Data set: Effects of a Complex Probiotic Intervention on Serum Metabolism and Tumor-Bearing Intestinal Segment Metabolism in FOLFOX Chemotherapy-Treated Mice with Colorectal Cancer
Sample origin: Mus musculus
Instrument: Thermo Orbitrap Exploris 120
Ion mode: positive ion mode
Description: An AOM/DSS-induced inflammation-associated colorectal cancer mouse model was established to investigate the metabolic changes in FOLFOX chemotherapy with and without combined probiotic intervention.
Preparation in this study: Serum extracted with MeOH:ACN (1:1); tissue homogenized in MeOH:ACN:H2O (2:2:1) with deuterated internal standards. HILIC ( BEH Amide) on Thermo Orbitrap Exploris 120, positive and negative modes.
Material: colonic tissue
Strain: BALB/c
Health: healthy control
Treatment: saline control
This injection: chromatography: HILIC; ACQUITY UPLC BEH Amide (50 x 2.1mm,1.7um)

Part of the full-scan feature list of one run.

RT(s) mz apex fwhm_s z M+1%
113 140.002 1.5e6 4 - -
113 556.375 1.4e6 5 - -
113 380.131 1.2e6 4 - -
113 1019.701 9.6e5 3 - -
113 160.075 9.2e5 3 - -
113 78.487 8.1e5 3 - -
113 516.321 7.9e5 3 - -
113 476.349 5.2e5 3 - -
113 116.107 5.2e5 6 - -
113 205.060 4.5e5 18 - -
113 97.076 3.8e5 5 - -
113 89.107 3.2e5 4 - -
113 167.048 3.0e5 5 - -
113 575.123 4.0e6 4 - -
113 468.368 3.7e6 3 - -
113 678.347 3.5e6 3 - -
113 480.380 2.8e6 4 - -
113 138.043 2.3e6 3 - -
113 558.390 1.6e6 4 - -
113 314.232 1.5e6 3 - -
113 314.145 1.3e6 3 - -
113 332.096 8.6e5 5 - -
113 158.165 7.8e5 6 - -
113 274.274 5.4e5 5 - -
113 527.297 4.5e5 3 - -
113 118.032 4.2e5 5 - -
113 129.102 3.3e5 6 - -
114 237.123 1.7e6 3 - -
114 384.274 8.6e5 3 - -
115 520.376 4.0e6 4 1 29
115 750.403 3.5e6 3 1 47
115 548.348 1.8e6 3 - -
115 504.308 5.9e5 6 - -
115 124.086 5.7e5 3 - -
115 295.165 5.4e5 3 - -
115 112.861 2.1e6 3 - -
115 127.095 2.0e6 4 - -
115 566.425 1.6e6 3 - -
115 127.219 1.4e6 3 - -
115 798.440 1.3e6 3 - -
115 518.359 1.3e6 4 - -
115 127.346 7.3e5 3 - -
115 312.216 7.2e5 3 - -
116 267.133 1.1e6 3 - -
116 430.353 1.1e6 3 - -
117 528.344 2.2e6 4 - -
117 544.317 2.1e6 4 - -
117 971.681 1.6e6 6 1 83
117 516.339 1.5e6 4 - -
117 478.292 1.4e6 5 - -
117 123.777 1.2e6 3 - -
117 217.154 1.0e6 3 - -
117 285.083 9.9e5 4 - -
117 377.146 7.1e5 3 - -
117 153.040 4.9e5 5 - -
117 736.425 2.9e6 4 1 39
117 482.082 2.1e6 3 - -
117 107.080 2.1e6 2 - -
117 512.372 1.9e6 3 - -
117 120.591 1.6e6 3 - -
117 985.695 1.5e6 3 - -
117 120.842 5.8e5 3 - -
118 448.317 2.0e6 3 - -
118 540.413 1.7e6 2 - -
118 560.337 1.2e6 3 - -
118 120.715 9.4e5 3 - -
118 423.286 8.0e5 3 - -
119 935.684 3.7e6 3 1 40
119 959.683 2.4e6 3 - -
119 452.277 1.5e6 3 - -
119 929.635 1.3e6 3 - -
119 943.649 6.2e5 4 - -
119 412.305 2.7e6 3 - -
119 538.387 2.1e6 5 1 35
119 288.217 1.8e6 3 - -
119 402.321 1.2e6 3 - -
119 216.063 6.4e5 4 - -
119 917.635 6.3e5 4 - -
119 486.295 6.0e5 3 - -
119 927.614 4.9e5 3 - -
120 422.303 3.1e6 3 1 23
120 903.619 2.2e6 4 1 54
120 462.333 1.5e6 3 - -
120 474.298 1.3e6 3 - -
120 891.619 7.9e5 3 - -
120 650.395 3.2e5 6 - -
121 554.417 2.2e6 3 1 34
121 877.603 1.4e6 3 1 44
121 397.270 1.1e6 3 - -
121 901.601 8.5e5 3 1 68
121 532.308 6.5e5 4 - -
121 731.607 4.9e5 4 - -
121 113.583 4.7e5 3 - -
121 813.684 3.9e5 3 - -
121 672.408 3.8e5 7 2 57
121 289.150 3.3e5 3 - -
121 734.569 3.2e5 7 - -
121 628.383 2.8e5 5 - -
121 811.667 2.6e5 3 - -
121 552.401 1.9e6 3 1 36
121 534.319 1.1e6 3 - -
121 538.350 9.3e5 3 - -
121 198.062 6.7e5 4 - -
121 730.375 5.6e5 3 - -
121 402.205 4.1e5 3 - -
121 374.229 4.1e5 3 - -
121 782.569 3.6e5 3 - -
121 484.277 3.5e5 3 - -
121 760.585 3.1e5 6 - -
121 264.107 3.1e5 5 - -
121 137.039 2.6e5 5 - -
121 271.093 2.5e5 6 - -
121 181.133 2.3e5 17 - -
122 510.355 3.4e6 5 1 34
122 127.098 1.4e6 4 - -
122 332.217 1.2e6 5 1 18
122 286.201 9.6e5 5 - -
122 448.280 8.8e5 3 - -
122 464.254 5.2e5 3 - -
122 536.335 5.2e5 3 - -
122 332.096 5.2e5 5 - -
122 199.001 4.4e5 5 - -
122 532.338 3.8e5 3 - -
122 186.112 3.3e5 5 - -
122 461.284 2.4e5 2 - -
123 575.124 1.8e6 5 1 23
123 181.028 1.8e6 7 - -
123 404.143 8.7e5 6 1 17
123 536.371 8.5e5 4 - -
123 314.146 8.4e5 7 - -
123 548.369 7.5e5 3 - -
123 128.143 6.9e5 24 - -
123 450.238 6.8e5 3 - -
123 534.353 6.6e5 3 - -
123 342.238 6.0e5 9 1 19
123 327.141 5.0e5 5 - -
123 302.207 4.7e5 3 - -
123 199.999 3.7e5 6 - -
123 560.153 3.6e5 4 - -
123 315.109 3.5e5 16 - -
123 113.071 3.2e5 18 - -
123 382.147 3.1e5 5 - -
123 158.012 2.8e5 5 - -
123 258.108 2.8e5 3 - -
123 174.102 2.6e5 6 - -
123 522.355 3.4e6 3 1 30
123 155.129 3.1e6 15 1 8
123 380.131 1.2e6 7 - -
123 434.264 9.8e5 3 - -
123 374.290 9.7e5 3 - -
123 540.366 8.0e5 3 - -
123 357.188 6.0e5 6 - -
123 102.102 6.0e5 2 - -
123 118.032 5.7e5 10 - -
123 88.051 4.9e5 22 - -
123 141.138 4.4e5 17 - -
123 544.338 3.3e5 3 - -
123 172.083 3.1e5 4 - -
123 110.071 2.9e5 29 - -
123 316.042 2.6e5 7 - -
124 111.055 3.7e6 16 1 6
124 83.060 2.5e6 29 1 5
124 120.056 1.4e6 17 - -
124 166.086 8.3e5 5 - -
124 510.320 4.7e5 6 - -
124 162.066 4.6e5 15 - -
124 382.259 3.3e5 3 - -
124 694.422 2.6e5 7 - -
124 100.112 2.5e5 24 - -
125 344.243 3.5e6 3 1 18
125 288.192 3.2e6 3 1 15
125 274.201 2.1e6 3 1 13
125 114.066 1.8e6 32 - -
125 273.048 1.7e6 5 1 12
125 257.074 8.9e5 5 - -
125 498.355 6.9e5 3 - -
125 326.148 5.6e5 3 - -
125 88.087 5.0e5 5 - -
125 310.174 4.6e5 3 - -
125 146.092 3.3e5 5 - -
125 392.022 3.2e5 8 - -
125 130.159 3.1e5 27 - -
125 376.047 2.6e5 7 - -
125 281.150 3.8e6 3 1 14
125 152.057 3.0e6 5 1 5
125 160.133 2.0e6 4 - -
125 108.055 1.5e6 13 - -
125 508.341 1.0e6 3 - -
125 134.027 9.7e5 5 - -
125 393.225 9.5e5 6 1 24
125 349.096 8.7e5 3 - -
125 274.274 8.0e5 22 1 17
125 316.309 7.0e5 2 - -
125 190.012 5.4e5 3 - -
125 335.222 4.9e5 7 - -
125 409.199 4.8e5 5 - -
125 174.038 4.8e5 3 - -
125 518.323 4.5e5 3 - -
125 345.177 4.2e5 6 - -
125 367.159 3.9e5 5 - -
